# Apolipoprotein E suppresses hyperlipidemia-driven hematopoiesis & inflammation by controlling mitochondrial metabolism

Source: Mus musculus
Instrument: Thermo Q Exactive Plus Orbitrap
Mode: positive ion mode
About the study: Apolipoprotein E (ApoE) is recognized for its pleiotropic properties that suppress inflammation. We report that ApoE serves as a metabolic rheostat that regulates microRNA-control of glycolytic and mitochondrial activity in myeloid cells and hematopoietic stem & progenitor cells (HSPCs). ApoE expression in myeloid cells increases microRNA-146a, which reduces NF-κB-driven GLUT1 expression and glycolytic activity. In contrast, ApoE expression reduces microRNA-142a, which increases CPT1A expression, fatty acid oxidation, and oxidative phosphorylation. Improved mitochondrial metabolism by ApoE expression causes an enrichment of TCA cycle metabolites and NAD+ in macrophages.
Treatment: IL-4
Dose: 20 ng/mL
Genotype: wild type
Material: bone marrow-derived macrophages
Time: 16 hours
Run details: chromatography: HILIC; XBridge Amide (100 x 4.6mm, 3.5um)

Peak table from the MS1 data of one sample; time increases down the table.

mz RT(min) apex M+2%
298.025 9.84 1.2e7 -
216.022 9.84 6.5e6 -
380.028 9.84 6.1e6 -
462.031 9.84 5.3e6 -
170.033 9.84 4.6e6 -
708.038 9.84 2.7e6 -
790.041 9.84 2.0e6 -
154.059 9.86 2.1e7 -
176.041 9.86 1.1e7 -
184.094 9.86 8.8e6 -
200.068 9.86 7.1e6 9
162.112 9.86 4.7e6 -
258.044 9.86 4.1e6 -
136.048 9.86 3.8e6 -
422.049 9.86 2.3e6 -
104.988 9.86 2.3e6 -
504.053 9.86 2.3e6 -
586.055 9.86 1.6e6 -
146.019 9.89 7.6e7 -
79.990 9.89 6.0e6 -
340.046 9.89 3.4e6 -
612.983 9.89 2.3e6 -
266.097 9.89 2.0e6 -
202.969 9.92 8.3e6 -
105.996 9.92 6.3e6 -
186.987 9.92 3.5e6 -
64.016 9.95 2.1e8 -
284.972 9.95 1.3e7 8
366.975 9.95 8.0e6 -
164.029 9.95 5.5e6 -
120.966 9.95 4.1e6 -
246.032 9.95 3.3e6 -
530.981 9.95 3.2e6 11
328.035 9.95 3.2e6 -
410.039 9.95 1.9e6 -
492.041 9.95 1.8e6 -
574.045 9.95 1.7e6 -
188.999 10.00 3.7e6 -
104.988 10.00 2.2e6 -
104.996 10.08 1.7e6 -
268.992 10.14 9.7e6 -
268.998 10.16 4.9e8 -
186.995 10.16 4.3e8 -
104.992 10.16 2.7e8 -
351.001 10.16 2.4e8 -
433.004 10.16 1.8e8 -
515.007 10.16 1.2e8 -
146.019 10.16 7.3e7 -
448.978 10.16 4.8e6 -
845.022 10.16 1.6e6 -
187.004 10.19 2.5e6 -
269.013 10.19 2.5e6 -
351.024 10.19 1.7e6 -
268.979 10.27 1.7e6 -
776.026 10.27 1.6e6 -
134.019 10.30 1.1e7 -
298.025 10.30 7.9e6 -
90.055 10.30 6.7e6 -
216.022 10.30 6.6e6 -
284.009 10.30 5.4e6 -
268.987 10.30 4.3e6 -
380.028 10.30 4.1e6 -
462.031 10.30 3.8e6 -
544.034 10.30 3.2e6 -
366.012 10.30 3.1e6 -
626.036 10.30 2.9e6 -
202.006 10.30 2.9e6 -
530.018 10.30 2.7e6 -
612.020 10.30 2.4e6 -
350.983 10.30 1.9e6 -
790.040 10.30 1.5e6 -
64.016 10.33 1.9e8 -
120.003 10.33 4.6e6 -
448.015 10.33 2.9e6 -
708.038 10.33 2.1e6 -
64.016 10.46 1.8e8 -
191.040 10.46 3.2e7 -
273.043 10.46 1.5e7 -
147.076 10.46 1.4e7 -
437.049 10.46 1.1e7 -
296.066 10.46 9.5e6 5
683.057 10.46 5.5e6 11
765.059 10.46 4.3e6 14
130.050 10.46 3.6e6 -
847.062 10.46 2.9e6 19
722.035 10.46 1.6e6 -
280.092 10.49 6.9e7 2
104.107 10.49 3.6e7 -
362.095 10.49 2.2e7 2
355.046 10.49 1.6e7 -
519.052 10.49 9.3e6 6
537.195 10.49 8.9e6 5
601.055 10.49 8.6e6 11
444.098 10.49 7.0e6 -
526.101 10.49 5.7e6 -
608.104 10.49 3.5e6 -
448.143 10.49 2.7e6 -
690.106 10.49 2.5e6 -
772.108 10.49 1.9e6 -
169.058 10.49 1.8e6 -
